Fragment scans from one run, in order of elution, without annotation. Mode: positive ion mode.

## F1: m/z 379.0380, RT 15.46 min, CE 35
* 310.9737/100
* 310.0598/41

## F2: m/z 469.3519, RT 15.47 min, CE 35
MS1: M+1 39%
* 450.8216/100
* 394.1480/74
* 429.4781/70
* 425.2449/53
* 447.8061/49
* 354.9285/38
* 391.0499/37
* 387.0696/31
* 448.4620/30
* 415.1440/30
* 279.2549/28
* 421.1921/27
* 381.1607/26
* 359.1617/25
* 460.2647/25
* 375.7858/24
* 402.7623/23
* 276.8011/19

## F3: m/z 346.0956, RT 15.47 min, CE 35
* 225.0966/100
* 122.0989/38
* 328.1657/8
* 278.2546/6
* 336.9712/6
* 300.3244/5
* 302.2334/5
* 272.2350/4
* 329.2812/4
* 281.7777/4
* 202.8203/3
* 211.8959/3
* 275.0251/3
* 263.1159/3
* 248.1230/3
* 286.9839/2
* 285.0030/2
* 216.9475/2

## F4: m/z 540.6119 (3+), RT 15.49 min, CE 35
* 522.3082/100
* 523.1628/93
* 496.6152/76
* 378.9991/70
* 736.3012/68
* 936.3774/47
* 447.5090/42
* 631.8135/37
* 318.1940/28
* 481.3293/27
* 246.0137/26
* 425.2883/21
* 513.2112/18
* 239.2804/17
* 505.1995/17
* 804.1006/16
* 679.7169/15
* 429.2089/15

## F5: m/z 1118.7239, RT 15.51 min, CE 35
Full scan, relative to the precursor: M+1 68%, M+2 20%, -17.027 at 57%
* 654.5868/100

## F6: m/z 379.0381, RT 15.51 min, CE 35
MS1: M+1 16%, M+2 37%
* 310.9683/100
* 309.9970/34

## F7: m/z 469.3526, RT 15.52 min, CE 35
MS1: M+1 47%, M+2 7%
* 451.1563/100
* 339.8421/82
* 432.2927/66
* 454.2706/64
* 444.1844/54
* 460.7160/39
* 346.2973/33
* 260.2202/32
* 251.2424/31
* 455.3979/29
* 384.3794/25
* 340.7080/24
* 381.1490/18
* 345.3387/17
* 432.9885/17
* 273.8971/16
* 404.9840/16
* 354.2231/16

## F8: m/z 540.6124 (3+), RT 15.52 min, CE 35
* 511.8021/100
* 481.2873/99
* 736.2520/80
* 509.7384/59
* 377.8281/54
* 488.1785/51
* 497.1367/46
* 505.1281/39
* 525.1192/39
* 371.3433/39
* 254.2659/38
* 337.2182/36
* 523.2972/35
* 497.7825/31
* 679.8456/29
* 361.3552/26
* 366.2189/23
* 395.9642/21

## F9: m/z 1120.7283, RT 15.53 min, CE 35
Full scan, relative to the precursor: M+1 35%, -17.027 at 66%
* 1093.8801/100
* 989.9707/96
* 964.7015/69
* 862.6757/47
* 1033.3181/46
* 912.4675/45
* 1077.9736/44
* 889.9899/44
* 564.2335/39
* 1103.8142/28
* 1002.5654/26
* 721.8306/26
* 479.2009/26
* 914.7640/25
* 1008.1858/24
* 777.9926/21
* 994.5348/21
* 852.4308/21

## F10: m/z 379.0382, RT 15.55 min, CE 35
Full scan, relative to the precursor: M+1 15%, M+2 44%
* 310.9282/100
* 309.9184/30

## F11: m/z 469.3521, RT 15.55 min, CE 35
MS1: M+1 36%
* 451.0191/100
* 340.2482/53
* 179.0562/41
* 452.5326/26
* 409.3312/20
* 393.9344/17
* 397.0863/17
* 431.1683/14
* 441.2950/14
* 329.7053/14
* 334.8427/14
* 253.2967/12
* 354.3665/12
* 424.2235/12
* 276.2275/11
* 324.3622/10
* 446.2935/9
* 370.2388/9

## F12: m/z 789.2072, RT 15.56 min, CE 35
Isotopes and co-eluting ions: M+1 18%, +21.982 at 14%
* 626.5908/100
* 465.0936/75
* 737.2908/54
* 602.2101/48
* 303.2441/46
* 736.5077/41
* 381.0170/41
* 727.7130/40
* 638.4731/35
* 369.1385/21
* 543.5951/20
* 345.0713/19
* 544.3829/16
* 353.0687/15
* 742.5566/15
* 509.4118/14
* 770.7640/10
* 771.4142/10

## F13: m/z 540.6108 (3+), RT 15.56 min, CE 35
* 379.3077/100
* 524.1713/65
* 512.5180/59
* 772.3250/56
* 523.0856/44
* 443.4164/40
* 481.3136/35
* 338.4551/33
* 243.2482/33
* 509.9468/31
* 460.6770/29
* 310.1364/29
* 281.1540/28
* 412.5864/28
* 522.2779/25
* 353.1924/19
* 503.9698/17
* 394.1530/16

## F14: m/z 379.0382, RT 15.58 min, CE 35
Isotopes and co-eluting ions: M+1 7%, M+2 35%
* 311.0069/100
* 310.1697/49

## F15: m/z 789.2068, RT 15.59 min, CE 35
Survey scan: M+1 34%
* 627.0638/100
* 465.2054/48
* 736.5604/20
* 608.4899/19
* 303.0794/12
* 771.7499/11
* 636.0934/10
* 641.2030/8
* 377.1902/6
* 345.3778/5
* 589.0265/5
* 442.2935/5
* 767.0466/5
* 591.0823/5
* 681.3364/5
* 770.9414/4
* 314.8253/4
* 644.1191/3

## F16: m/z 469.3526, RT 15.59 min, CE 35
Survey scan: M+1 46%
* 340.2289/100
* 451.0240/50
* 393.9724/41
* 451.9128/23
* 323.1687/19
* 410.3040/17
* 424.4285/15
* 423.3069/15
* 350.4272/15
* 377.1275/14
* 458.8321/14
* 421.8120/12
* 370.2585/9
* 353.9837/9
* 408.9425/9
* 405.4009/9
* 336.9712/9
* 329.1751/8

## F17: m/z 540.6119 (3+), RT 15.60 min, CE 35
* 523.1214/100
* 736.6812/73
* 379.1652/72
* 480.7546/62
* 504.0390/59
* 487.8948/57
* 511.6994/51
* 459.5607/35
* 393.6807/32
* 460.4891/29
* 310.3622/28
* 509.6985/26
* 681.5268/25
* 398.2236/25
* 496.3087/24
* 968.6636/23
* 451.2590/22
* 364.4967/22

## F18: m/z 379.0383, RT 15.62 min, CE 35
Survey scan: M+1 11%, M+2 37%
* 310.9370/100
* 309.9967/32

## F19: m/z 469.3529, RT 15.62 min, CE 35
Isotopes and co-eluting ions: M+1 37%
* 340.1993/100
* 394.1953/32
* 450.8471/30
* 405.1739/26
* 179.0696/23
* 195.1305/22
* 247.9224/20
* 433.0826/16
* 308.0611/14
* 415.1178/13
* 410.6588/12
* 408.1981/9
* 381.1995/8
* 161.9400/8
* 196.0955/8
* 300.8279/8
* 265.0247/8
* 304.2509/7

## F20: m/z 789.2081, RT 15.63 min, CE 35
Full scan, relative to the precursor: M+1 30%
* 680.9077/100
* 737.3498/91
* 465.1099/80
* 627.1713/49
* 303.0551/39
* 613.4776/38
* 771.5331/32
* 609.2427/30
* 767.0656/30
* 757.5443/29
* 693.0880/29
* 577.2739/19
* 749.4555/16
* 345.2883/16
* 711.9382/14
* 335.9991/13
* 348.9983/9
* 742.5994/7

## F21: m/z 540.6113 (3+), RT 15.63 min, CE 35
* 439.2327/100
* 523.2015/64
* 494.9365/52
* 522.1502/40
* 436.7218/36
* 480.9883/34
* 377.2805/30
* 736.7626/27
* 947.2090/26
* 379.3037/16
* 524.0810/16
* 244.2686/13
* 738.0282/13
* 310.1143/12
* 350.2760/12
* 361.1243/8
* 267.1694/6
* 313.9221/6

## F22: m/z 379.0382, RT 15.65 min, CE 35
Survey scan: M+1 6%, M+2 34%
* 310.9893/100
* 309.9857/32

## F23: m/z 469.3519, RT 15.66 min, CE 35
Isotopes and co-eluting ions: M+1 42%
* 451.0955/100
* 340.2628/95
* 433.4904/54
* 339.4133/40
* 408.2000/38
* 460.4915/36
* 179.1022/31
* 336.8501/28
* 394.1536/28
* 316.7122/25
* 162.1542/25
* 459.6519/22
* 354.9729/21
* 458.8480/19
* 435.9761/19
* 420.3451/17
* 404.3266/16
* 447.0651/16

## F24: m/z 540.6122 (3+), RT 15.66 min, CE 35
* 736.3665/100
* 509.3224/57
* 411.1135/44
* 522.9447/41
* 582.4609/39
* 472.1714/24
* 378.0292/23
* 462.1740/23
* 367.2228/23
* 626.2288/20
* 363.0435/20
* 345.9454/19
* 427.3507/18
* 611.3721/18
* 756.8611/16
* 328.1819/13
* 481.5455/12
* 461.5701/12

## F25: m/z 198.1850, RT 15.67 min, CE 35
* 97.1163/100
* 114.0693/32
* 128.1392/31
* 180.1909/23
* 79.0845/13
* 181.1924/13
* 139.1403/12
* 124.1550/6
* 154.0689/5
* 152.1936/4
* 138.1328/3
* 91.0643/3
* 137.1592/2
* 178.1891/2

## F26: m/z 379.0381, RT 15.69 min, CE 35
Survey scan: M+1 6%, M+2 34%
* 310.9370/100
* 310.0751/45

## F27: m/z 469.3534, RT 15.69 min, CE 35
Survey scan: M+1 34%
* 340.2199/100
* 451.2306/42
* 162.1339/18
* 179.1648/15
* 418.1081/13
* 387.7109/10
* 333.3516/10
* 394.2027/9
* 197.0760/8
* 425.0912/7
* 415.3335/7
* 438.1756/6
* 453.2906/5
* 324.1709/5
* 301.1229/5
* 416.7076/5
* 348.3134/5
* 452.4164/4

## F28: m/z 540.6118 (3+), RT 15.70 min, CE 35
* 363.0795/100
* 523.3184/87
* 626.3061/85
* 679.8541/69
* 736.2761/68
* 757.9865/64
* 360.8854/56
* 379.3259/51
* 469.2546/42
* 481.1312/37
* 735.3179/35
* 808.3488/34
* 377.8289/32
* 872.6540/30
* 240.8109/30
* 488.4495/29
* 458.0171/29
* 159.5960/28

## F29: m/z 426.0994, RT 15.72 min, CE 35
* 297.0928/100
* 162.0437/7
* 350.9699/6
* 280.0476/3
* 179.1480/2

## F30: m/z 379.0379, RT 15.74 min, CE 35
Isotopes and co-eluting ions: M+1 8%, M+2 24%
* 311.0193/100
* 310.1283/38

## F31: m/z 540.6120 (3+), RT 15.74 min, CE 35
* 736.2729/100
* 525.4614/94
* 522.1969/90
* 496.2387/85
* 607.5052/77
* 660.6907/73
* 253.2021/62
* 583.3727/62
* 497.6927/60
* 679.8842/53
* 517.2272/49
* 481.4820/42
* 382.4590/40
* 582.5549/39
* 328.0573/37
* 624.8207/35
* 334.2346/30
* 379.1752/29

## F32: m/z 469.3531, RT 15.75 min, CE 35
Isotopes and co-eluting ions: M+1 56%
* 340.0199/100
* 417.6738/42
* 460.9837/33
* 451.1801/24
* 308.3096/22
* 460.1699/19
* 395.7537/19
* 179.2118/16
* 432.9799/16
* 391.0551/16
* 457.2112/14
* 329.9287/10
* 452.4059/10
* 427.8985/10
* 453.8492/9
* 423.1458/8
* 385.0700/8
* 334.1385/8

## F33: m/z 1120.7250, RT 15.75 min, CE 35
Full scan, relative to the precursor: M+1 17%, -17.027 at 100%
* 989.7345/100
* 778.0507/31
* 994.5967/28
* 765.9744/25
* 678.0151/21
* 757.8729/20
* 878.0275/17
* 1053.2085/14
* 889.9131/13
* 1010.2749/12
* 879.2350/8
* 602.4333/7
* 781.5681/7
* 664.1218/7
* 1102.5500/6
* 1030.4280/6
* 1093.7329/5
* 361.2498/4

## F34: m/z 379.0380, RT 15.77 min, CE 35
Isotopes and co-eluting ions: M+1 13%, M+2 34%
* 310.9813/100
* 309.9931/34

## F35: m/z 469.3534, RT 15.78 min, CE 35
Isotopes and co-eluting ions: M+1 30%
* 451.3154/100
* 340.2622/95
* 368.2073/69
* 308.1641/69
* 460.4450/48
* 307.0450/40
* 370.8303/40
* 369.1381/38
* 289.2767/35
* 425.2668/35
* 260.9753/29
* 162.0874/27
* 364.1051/23
* 323.3588/21
* 315.0695/20
* 337.1410/20
* 335.1941/20
* 459.3908/19

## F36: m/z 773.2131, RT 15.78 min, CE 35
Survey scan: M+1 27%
* 611.1249/100
* 449.1163/25
* 287.0974/14
* 610.4439/5
* 755.3712/3
* 490.8283/3
* 593.1853/3
* 668.9666/3
* 736.6476/2

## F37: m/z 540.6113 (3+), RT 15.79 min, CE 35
* 736.3171/100
* 378.9172/93
* 253.3777/82
* 235.2814/45
* 525.5147/44
* 590.7825/44
* 727.1031/40
* 505.3090/38
* 483.0439/28
* 522.3519/28
* 456.7125/25
* 409.1367/23
* 407.2554/22
* 284.3156/20
* 353.9069/19
* 666.3090/18
* 379.5807/17
* 327.3861/17

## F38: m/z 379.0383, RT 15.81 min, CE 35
* 310.9664/100
* 309.9886/33

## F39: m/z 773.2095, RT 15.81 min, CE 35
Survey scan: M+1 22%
* 610.9738/100
* 449.1196/31
* 287.2053/15
* 754.5455/9
* 472.1924/5
* 653.2788/5
* 556.3632/4
* 512.3003/4
* 741.1912/4
* 541.3217/4
* 457.3899/4
* 469.2446/4
* 479.3677/3
* 410.0363/3
* 643.2812/3
* 485.3263/3
* 439.2737/3
* 640.8443/2

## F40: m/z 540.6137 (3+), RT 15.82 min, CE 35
* 507.1377/100
* 379.4423/98
* 235.0448/88
* 736.3491/83
* 517.3671/50
* 815.6851/43
* 319.1875/39
* 253.0649/34
* 636.2796/34
* 354.4130/34
* 530.8668/29
* 522.9280/29
* 203.9851/28
* 371.3212/24
* 329.2853/20
* 481.2791/17
* 443.0307/17
* 500.1515/16

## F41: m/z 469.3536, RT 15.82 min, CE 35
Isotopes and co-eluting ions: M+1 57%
* 442.3753/100
* 423.3468/100
* 405.7676/97
* 450.6872/86
* 308.1637/77
* 186.2010/62
* 407.9891/59
* 339.8528/56
* 194.0222/51
* 231.1021/49
* 176.0757/47
* 383.1576/46
* 392.2405/43
* 377.3409/43
* 197.1662/43
* 369.1437/42
* 323.0352/40
* 189.1585/38

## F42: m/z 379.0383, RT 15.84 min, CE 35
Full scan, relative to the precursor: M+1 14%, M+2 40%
* 310.9489/100
* 309.9924/31

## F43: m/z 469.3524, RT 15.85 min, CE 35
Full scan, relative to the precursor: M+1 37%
* 451.0460/100
* 453.2176/85
* 308.3549/82
* 451.7880/60
* 408.7209/36
* 422.9362/28
* 303.0757/26
* 392.4772/26
* 347.2580/26
* 280.1300/25
* 426.0709/23
* 418.4323/20
* 340.1941/19
* 439.3667/18
* 370.9763/18
* 326.2627/16
* 423.8768/16
* 460.1668/15

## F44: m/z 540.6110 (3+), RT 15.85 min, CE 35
* 235.2166/100
* 253.1179/96
* 379.1857/26
* 671.4075/24
* 736.3166/17
* 491.4348/16
* 457.2520/10
* 496.2986/9
* 936.7320/9
* 397.1330/7
* 409.2617/7
* 513.3710/7
* 481.9799/6
* 568.9872/6
* 531.6275/6
* 680.0728/6
* 385.9591/5
* 242.3253/5

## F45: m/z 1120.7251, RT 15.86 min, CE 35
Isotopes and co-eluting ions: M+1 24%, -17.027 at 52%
* 990.1497/100
* 1093.5979/51
* 964.6469/34
* 879.4973/29
* 881.4327/25
* 877.6556/23
* 1010.7832/23
* 1044.9573/21
* 777.8990/19
* 1077.5333/15
* 738.4328/14
* 912.3035/11
* 339.1996/11
* 739.8556/11
* 994.8406/11
* 789.9430/10
* 454.2712/10
* 716.1652/9

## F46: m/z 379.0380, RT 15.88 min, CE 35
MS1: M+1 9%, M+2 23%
* 310.9689/100
* 310.0126/29

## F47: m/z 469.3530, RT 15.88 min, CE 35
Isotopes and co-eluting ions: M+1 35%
* 417.4659/100
* 308.3030/70
* 428.4400/64
* 437.9122/57
* 451.3145/54
* 251.2437/49
* 418.4295/43
* 423.1006/42
* 303.1628/40
* 389.2448/40
* 460.4042/38
* 331.6726/37
* 391.1736/30
* 190.0364/28
* 295.1365/23
* 425.3379/22
* 409.9055/21
* 433.0283/20

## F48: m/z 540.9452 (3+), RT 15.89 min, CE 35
* 736.5959/100
* 235.0111/97
* 253.1895/86
* 523.0036/24
* 491.5400/23
* 640.0982/8
* 332.1161/7
* 524.1247/6
* 441.5193/6
* 642.2521/5
* 396.5118/5
* 379.0560/5
* 386.3317/5
* 371.6224/4
* 409.6613/4
* 368.2993/4
* 424.0439/4
* 494.4868/4

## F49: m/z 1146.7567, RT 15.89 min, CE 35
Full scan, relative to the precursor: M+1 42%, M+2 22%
* 1088.2686/100
* 1011.6014/73
* 607.3541/71
* 947.7274/37
* 465.0370/18

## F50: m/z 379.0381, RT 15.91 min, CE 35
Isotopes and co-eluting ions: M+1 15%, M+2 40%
* 311.0098/100
* 309.9859/33

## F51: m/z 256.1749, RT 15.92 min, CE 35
* 239.1531/100
* 88.1068/11
* 238.2952/7
* 215.1607/4

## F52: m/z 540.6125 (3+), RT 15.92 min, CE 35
* 736.6237/100
* 509.6881/14
* 491.3323/8
* 253.3260/6
* 680.0915/5
* 526.0123/4
* 474.7975/4
* 235.1677/3
* 530.6682/3
* 497.8105/3
* 456.1917/3
* 523.1429/2
* 404.9856/2
* 696.7822/2

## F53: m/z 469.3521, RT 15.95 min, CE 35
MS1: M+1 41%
* 417.4972/100
* 308.0523/74
* 435.7218/63
* 451.1945/48
* 423.1240/44
* 413.2942/42
* 397.6725/26
* 317.3577/24
* 391.3527/23
* 381.0484/23
* 376.9123/22
* 433.2383/20
* 197.0895/19
* 293.0495/18
* 370.9537/18
* 244.2087/16
* 353.0287/15
* 354.2933/13

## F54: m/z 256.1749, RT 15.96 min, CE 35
* 239.1169/100

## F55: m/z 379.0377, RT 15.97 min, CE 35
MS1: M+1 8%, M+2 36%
* 310.9657/100
* 310.0682/40

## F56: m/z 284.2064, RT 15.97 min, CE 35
* 239.0952/100

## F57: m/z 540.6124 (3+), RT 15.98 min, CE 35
* 736.6979/100
* 509.5956/27
* 491.6578/21
* 601.3371/12
* 504.0674/12
* 496.4735/11
* 497.8933/10
* 440.3771/7
* 662.2667/7
* 379.1678/6
* 456.1246/6
* 1136.5496/6
* 426.3852/6
* 202.8359/5
* 481.2935/5
* 415.1257/4
* 253.2054/4
* 331.1940/4

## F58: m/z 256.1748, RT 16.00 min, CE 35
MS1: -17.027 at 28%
* 239.1079/100
* 102.1411/7
* 238.1086/3
* 215.1584/2

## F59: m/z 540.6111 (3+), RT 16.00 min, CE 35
* 736.5405/100
* 513.9133/19
* 378.9744/17
* 486.6785/16
* 327.3771/15
* 458.3434/14
* 364.1959/11
* 493.7261/11
* 411.3049/11
* 497.3492/11
* 519.4750/9
* 253.3153/9
* 523.2474/9
* 590.9315/9
* 509.7913/9
* 472.0659/9
* 323.9717/8
* 449.4360/8

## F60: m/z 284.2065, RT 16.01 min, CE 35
* 239.1011/100

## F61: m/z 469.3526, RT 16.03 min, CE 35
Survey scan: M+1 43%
* 451.2549/100
* 370.3069/41
* 460.3116/40
* 306.1709/28
* 411.0647/22
* 423.0034/20
* 318.8456/17
* 425.2920/17
* 381.0698/14
* 384.2488/14
* 328.8896/13
* 323.2691/13
* 322.0837/12
* 406.9502/12
* 252.2629/11
* 443.8934/11
* 338.8665/11
* 427.8269/10

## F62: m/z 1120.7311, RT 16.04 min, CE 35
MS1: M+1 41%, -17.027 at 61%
* 990.1176/100
* 1010.6058/59
* 1050.5000/48
* 1093.7374/45
* 1077.5720/35
* 835.6024/24
* 964.5934/18
* 1088.3090/18
* 1074.5404/16
* 666.2322/15
* 716.4812/14
* 572.2805/14
* 1062.2795/13
* 765.8516/13
* 879.3680/12
* 778.1136/12
* 976.3209/11
* 605.5724/10

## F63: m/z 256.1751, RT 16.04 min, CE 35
* 239.2231/100
* 215.2175/26
* 238.2269/12
* 144.0987/11
* 221.1824/6
* 200.0865/4
* 97.1211/4
* 108.9955/4
* 83.0016/4
* 135.1756/4
* 111.0150/4
* 232.9612/3
* 125.1254/3
* 249.9318/2
* 197.0362/2
* 212.2459/2
* 160.1947/2
* 208.0986/2

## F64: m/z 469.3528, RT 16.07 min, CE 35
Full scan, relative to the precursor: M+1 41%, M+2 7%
* 451.0287/100
* 362.9792/75
* 417.7016/54
* 453.3345/38
* 379.3738/31
* 424.3711/30
* 195.1225/29
* 227.2741/29
* 397.0103/29
* 437.7521/28
* 340.3477/27
* 422.4259/26
* 369.2425/20
* 413.0724/19
* 430.4785/18
* 262.9627/18
* 407.2777/18
* 295.1013/18

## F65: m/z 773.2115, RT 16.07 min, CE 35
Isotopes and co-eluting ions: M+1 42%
* 449.0802/100
* 287.0842/61
* 610.5711/31
* 611.2399/24
* 559.5881/11
* 714.4136/11
* 729.2043/11
* 310.9067/9
* 644.1879/8
* 473.1230/7
* 408.3832/7
* 244.2359/6
* 755.6367/5
* 756.6428/4
* 377.3029/4
* 684.2173/3
* 329.3090/3
* 393.1721/3

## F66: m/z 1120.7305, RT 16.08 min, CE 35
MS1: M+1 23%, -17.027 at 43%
* 1093.5708/100
* 1010.8269/91
* 990.0579/83
* 757.9920/60
* 878.2036/51
* 765.8461/49
* 765.1512/44
* 994.9119/41
* 1007.8259/37
* 671.1378/36
* 986.7106/33
* 976.0717/32
* 879.9479/32
* 964.7075/30
* 920.3102/28
* 781.7986/26
* 945.7294/24
* 658.0378/23

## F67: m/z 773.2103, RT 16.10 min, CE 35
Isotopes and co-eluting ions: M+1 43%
* 449.0499/100
* 610.7375/43
* 287.0124/42
* 548.5626/29
* 611.3536/18
* 511.8088/10
* 528.1802/10
* 748.4252/8
* 383.2388/8
* 431.0209/6
* 750.5112/5
* 607.7858/5
* 583.2183/5
* 593.1596/4
* 738.2259/4
* 489.3102/4
* 351.1368/3
* 763.9137/3

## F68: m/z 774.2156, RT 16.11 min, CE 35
* 546.3862/100
* 287.2069/38
* 645.0562/38
* 288.2142/36
* 555.3847/36
* 612.0014/35
* 737.2347/32
* 751.2778/32
* 627.6401/25
* 661.5326/24
* 448.7982/24
* 430.2127/24
* 450.2856/21
* 557.2579/19
* 684.4113/17
* 659.2411/15
* 339.1426/14
* 756.3456/9

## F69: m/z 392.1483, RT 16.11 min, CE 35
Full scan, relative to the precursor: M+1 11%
* 245.0974/100
* 263.0887/17
* 317.1382/6
* 374.1086/3

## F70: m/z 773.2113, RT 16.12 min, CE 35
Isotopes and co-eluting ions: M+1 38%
* 610.8530/100
* 287.1228/80
* 449.1589/66
* 395.2732/12
* 558.2590/12
* 472.8704/10
* 527.1002/10
* 755.5604/9
* 587.4006/9
* 539.8250/8
* 416.1846/8
* 431.0803/7
* 427.1613/6
* 657.5800/6
* 737.4802/5
* 536.2615/5
* 578.5239/5
* 591.7418/4

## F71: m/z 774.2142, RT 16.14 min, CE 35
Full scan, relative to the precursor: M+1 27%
* 612.0464/100
* 449.3843/60
* 288.3163/53
* 450.1351/52
* 660.5567/49
* 736.9301/48
* 512.3179/41
* 484.2172/36
* 491.1983/31
* 540.0799/31
* 698.5779/25
* 396.4753/16
* 474.2836/14
* 742.3820/12
* 557.3271/10

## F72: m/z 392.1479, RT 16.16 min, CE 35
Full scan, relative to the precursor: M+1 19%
* 245.0611/100
* 263.1311/18
* 317.1493/6
* 374.0612/4

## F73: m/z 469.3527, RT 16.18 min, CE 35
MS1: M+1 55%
* 307.8935/100
* 450.8126/96
* 362.9724/83
* 438.9090/83
* 409.9174/71
* 422.8510/63
* 451.4329/59
* 323.1617/55
* 429.4181/53
* 276.8951/42
* 387.2683/37
* 452.8521/32
* 336.9674/31
* 424.9222/27
* 339.3425/23
* 375.8264/23
* 322.1379/21
* 314.7018/21

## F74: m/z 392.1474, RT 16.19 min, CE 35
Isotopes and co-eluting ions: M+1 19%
* 245.0843/100
* 263.1751/15
* 374.1083/5
* 317.1523/4
* 149.1065/2

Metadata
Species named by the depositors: Brassica oleracea var. capitata
MS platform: LTQ-FT (Thermo Fisher Scientific)
This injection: organism: Brassica oleracea var. capitata; tissue: leaf; cultivar: Kinkei201gou
Data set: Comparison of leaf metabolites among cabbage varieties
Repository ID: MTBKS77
